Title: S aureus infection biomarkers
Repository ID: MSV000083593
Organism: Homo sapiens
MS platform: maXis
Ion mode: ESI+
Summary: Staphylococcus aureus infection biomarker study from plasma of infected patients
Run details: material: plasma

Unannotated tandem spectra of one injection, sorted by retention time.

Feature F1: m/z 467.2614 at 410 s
147.1166: 11
184.0711: 13
269.2166: 7
292.3051: 9
293.3006: 9
339.2675: 10
371.2910: 8
393.1898: 10
465.2459: 6
467.2617: 100

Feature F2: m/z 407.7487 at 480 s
86.0945: 9
124.9971: 36
154.9942: 10
163.0121: 27
170.9945: 10
184.0720: 100
189.0039: 10
199.0161: 11
264.2682: 20
265.2700: 10

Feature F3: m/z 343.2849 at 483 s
95.0851: 4
98.9837: 5
125.0005: 18
134.9911: 4
184.0719: 100
185.0754: 8
256.2566: 5
264.2671: 47
265.2714: 9
341.3940: 5

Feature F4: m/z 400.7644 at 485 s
124.9995: 12
184.0731: 100
185.0807: 10
258.0044: 9
264.2697: 8
313.2021: 5
319.1933: 9
320.1920: 5
337.2063: 23
338.2070: 7

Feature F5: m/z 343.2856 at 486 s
86.0972: 9
98.9818: 4
124.9788: 4
125.0001: 26
184.0711: 100
185.0758: 12
256.2690: 4
264.2685: 54
265.2730: 19
283.2581: 7

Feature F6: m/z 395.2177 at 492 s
116.9788: 25
157.0209: 24
170.9940: 23
174.9896: 100
177.0056: 30
184.0748: 46
185.0085: 44
189.0060: 52
191.0059: 22
199.0265: 21

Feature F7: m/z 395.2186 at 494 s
148.9621: 26
170.9947: 27
173.0051: 17
174.9899: 68
177.0047: 29
184.0728: 36
185.0034: 18
189.0042: 100
199.0245: 15
203.0226: 26

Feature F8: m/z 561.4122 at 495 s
184.0730: 20
225.0368: 3
315.1822: 2
337.2260: 4
339.2514: 2
543.3984: 2
544.4144: 2
559.1203: 3
559.3917: 5
561.4089: 100

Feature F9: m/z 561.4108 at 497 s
169.0484: 5
184.0729: 11
197.0812: 10
241.0691: 8
281.1655: 7
283.1856: 13
337.2345: 5
339.2533: 19
559.4238: 5
561.4121: 100

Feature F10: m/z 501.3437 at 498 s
149.0598: 24
151.0740: 32
167.0698: 39
169.0492: 40
195.0646: 100
197.0793: 23
213.0751: 37
223.0618: 46
241.0706: 40
251.1265: 16

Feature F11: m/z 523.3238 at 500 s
101.0594: 2
104.1062: 4
124.9991: 2
184.0733: 57
185.0758: 3
465.2662: 2
467.2715: 6
468.2633: 3
521.3085: 12
523.3237: 100

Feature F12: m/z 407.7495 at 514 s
125.0015: 14
163.0180: 11
174.9890: 7
184.0748: 100
185.0764: 8
189.0038: 9
191.0061: 7
262.2545: 11
264.2688: 40
265.2739: 12

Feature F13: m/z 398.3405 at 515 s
86.0949: 5
115.9614: 9
125.0015: 14
133.0976: 7
133.9701: 5
184.0728: 100
250.0771: 7
262.2499: 8
264.2724: 21
337.2062: 7

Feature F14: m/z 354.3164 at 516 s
97.0465: 3
124.9974: 12
184.0719: 100
185.0762: 6
236.2389: 11
256.2631: 5
263.2513: 3
264.2688: 38
265.2686: 6
266.2769: 3

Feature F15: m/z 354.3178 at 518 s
86.0971: 3
98.9839: 8
125.0001: 15
184.0374: 3
184.0717: 100
185.0749: 6
236.2402: 6
256.2697: 4
264.2676: 44
265.2709: 7

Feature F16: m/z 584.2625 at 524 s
227.1171: 3
269.1030: 3
271.1063: 3
271.1447: 4
286.1296: 21
287.1335: 4
299.1384: 100
300.1404: 19
301.1395: 2

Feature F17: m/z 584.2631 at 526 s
227.1168: 3
269.1060: 5
271.1088: 2
271.1442: 3
286.1305: 20
287.1379: 6
299.1381: 100
300.1424: 18
584.2618: 2

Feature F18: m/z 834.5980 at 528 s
146.9813: 6
184.0726: 100
185.0776: 5
236.2357: 11
264.2678: 16
282.2777: 3
283.9939: 4
492.4780: 7
493.4821: 4
834.5942: 3

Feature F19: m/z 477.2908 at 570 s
91.0561: 5
147.1149: 13
177.0146: 7
253.0405: 100
254.0470: 24
255.0562: 5
271.0523: 9
309.1009: 33
310.1153: 5
365.1640: 20

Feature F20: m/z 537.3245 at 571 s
253.0414: 83
282.2804: 38
283.2838: 11
309.1029: 100
310.1113: 18
327.1130: 9
365.1655: 78
366.1719: 20
421.2241: 8
499.2715: 11

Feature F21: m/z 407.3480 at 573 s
86.0972: 4
124.9961: 6
184.0727: 100
185.0771: 13
262.2547: 14
264.2692: 51
265.2696: 10

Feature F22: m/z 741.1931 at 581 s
167.0541: 30
184.0723: 17
225.0417: 34
239.0936: 41
281.0511: 15
299.0598: 100
300.0584: 29
359.0294: 31
415.0301: 16
599.5007: 15

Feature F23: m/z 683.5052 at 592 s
97.0721: 4
119.0870: 6
184.0728: 5
264.2657: 4
681.5150: 4
683.5020: 100

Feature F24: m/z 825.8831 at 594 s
133.0798: 9
145.0676: 6
147.0484: 11
177.1130: 11
184.0738: 100
185.0755: 6
191.0679: 8
233.1240: 6
305.9784: 13
825.8883: 11

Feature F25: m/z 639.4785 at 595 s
95.0847: 4
283.2619: 4
297.2812: 4
639.4772: 100

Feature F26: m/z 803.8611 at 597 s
146.9819: 48
184.0725: 100
601.5105: 8
621.4854: 10
623.4872: 13
623.5064: 14
624.5181: 9
745.4670: 11
746.4814: 9
747.4941: 15

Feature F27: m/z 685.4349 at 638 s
685.4351: 100

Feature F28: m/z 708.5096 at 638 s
439.1998: 23
495.2669: 100
496.2719: 25
551.3273: 84
552.3278: 46
607.3860: 72
608.3916: 37
639.4958: 17
663.4590: 42
664.4474: 33

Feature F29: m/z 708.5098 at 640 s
439.2016: 25
495.2654: 100
496.2690: 28
551.3299: 95
552.3273: 38
607.3899: 82
608.3911: 41
639.4991: 14
663.4512: 47
664.4583: 26

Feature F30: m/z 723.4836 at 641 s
439.2102: 15
495.2669: 44
496.2711: 18
551.3281: 35
552.3375: 13
607.3853: 27
608.3925: 13
663.4580: 17
685.4354: 100
686.4377: 23

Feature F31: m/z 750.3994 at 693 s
709.3016: 9
709.3841: 100
710.3849: 41
711.2812: 4
711.3875: 36
712.3879: 13
